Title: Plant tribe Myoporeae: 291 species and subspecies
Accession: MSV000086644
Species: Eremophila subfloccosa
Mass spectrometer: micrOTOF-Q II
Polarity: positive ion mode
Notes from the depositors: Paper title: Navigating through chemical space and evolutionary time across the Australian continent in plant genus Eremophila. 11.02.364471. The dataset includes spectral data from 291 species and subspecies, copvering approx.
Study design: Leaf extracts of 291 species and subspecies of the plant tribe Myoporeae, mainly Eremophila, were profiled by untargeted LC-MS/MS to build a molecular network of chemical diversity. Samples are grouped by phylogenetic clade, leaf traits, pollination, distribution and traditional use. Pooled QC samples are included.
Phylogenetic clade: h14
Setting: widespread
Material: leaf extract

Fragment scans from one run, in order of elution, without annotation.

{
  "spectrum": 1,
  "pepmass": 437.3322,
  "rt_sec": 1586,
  "msms": {"437.336": 207,"435.328": 265,"419.333": 108,"220.179": 166,"219.172": 778,"218.161": 76,"217.160": 154,"204.186": 61,"203.177": 454,"202.168": 187,"201.164": 999,"192.173": 51,"147.117": 73,"145.100": 72}
}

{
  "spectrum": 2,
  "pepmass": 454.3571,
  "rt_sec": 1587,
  "msms": {"438.353": 101,"437.343": 198,"420.330": 116,"419.336": 250,"229.206": 49,"219.168": 81,"217.195": 38,"217.156": 45,"204.185": 59,"203.177": 233,"202.165": 184,"201.163": 999}
}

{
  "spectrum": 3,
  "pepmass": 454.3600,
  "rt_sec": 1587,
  "msms": {"440.280": 26,"438.341": 115,"437.511": 25,"437.334": 232,"420.389": 38,"420.327": 91,"419.326": 290,"219.174": 72,"218.163": 34,"217.155": 77,"204.195": 35,"203.178": 295,"202.167": 224,"201.163": 999}
}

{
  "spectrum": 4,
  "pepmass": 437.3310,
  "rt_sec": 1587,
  "msms": {"437.337": 117,"435.328": 159,"420.325": 49,"419.329": 120,"220.180": 175,"219.173": 878,"217.158": 120,"204.177": 33,"203.177": 362,"202.170": 180,"201.163": 999,"161.096": 35,"147.115": 34,"145.101": 75}
}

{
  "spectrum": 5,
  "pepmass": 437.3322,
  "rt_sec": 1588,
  "msms": {"437.331": 100,"435.325": 197,"420.329": 34,"419.329": 81,"220.178": 110,"219.171": 618,"218.161": 43,"217.155": 196,"204.183": 43,"203.177": 304,"202.165": 156,"201.163": 999,"145.100": 87,"95.083": 36}
}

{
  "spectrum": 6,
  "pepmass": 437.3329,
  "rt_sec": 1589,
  "msms": {"437.337": 124,"435.324": 299,"419.335": 102,"220.176": 149,"219.172": 971,"218.161": 60,"217.158": 214,"203.179": 292,"202.165": 167,"201.164": 999,"199.146": 62,"159.117": 50,"145.100": 92,"107.086": 48}
}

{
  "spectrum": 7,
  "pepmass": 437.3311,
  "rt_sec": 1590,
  "msms": {"435.324": 272,"420.329": 60,"419.333": 131,"220.177": 175,"219.173": 771,"218.158": 59,"217.157": 129,"203.178": 266,"202.168": 175,"201.163": 999,"161.131": 39,"147.114": 33,"145.101": 93,"109.100": 37}
}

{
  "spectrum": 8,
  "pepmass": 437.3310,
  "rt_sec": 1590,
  "msms": {"435.394": 49,"435.323": 196,"419.321": 101,"220.177": 120,"219.174": 740,"218.158": 39,"217.162": 176,"204.183": 69,"203.178": 283,"202.167": 146,"201.163": 999,"161.131": 38,"147.112": 47,"145.099": 90}
}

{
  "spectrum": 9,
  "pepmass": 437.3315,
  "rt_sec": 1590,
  "msms": {"437.336": 174,"435.327": 276,"419.333": 103,"221.180": 43,"220.176": 124,"219.174": 852,"218.161": 41,"217.157": 194,"204.181": 68,"203.178": 384,"202.168": 174,"201.162": 999,"159.114": 44,"145.100": 79}
}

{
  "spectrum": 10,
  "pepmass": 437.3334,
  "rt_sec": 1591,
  "msms": {"437.335": 88,"435.323": 210,"419.327": 63,"220.174": 131,"219.173": 673,"218.168": 46,"217.158": 144,"204.177": 79,"203.179": 265,"202.168": 154,"201.163": 999,"161.129": 42,"159.117": 47,"145.101": 74}
}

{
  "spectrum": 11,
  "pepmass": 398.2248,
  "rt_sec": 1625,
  "msms": {"175.392": 999}
}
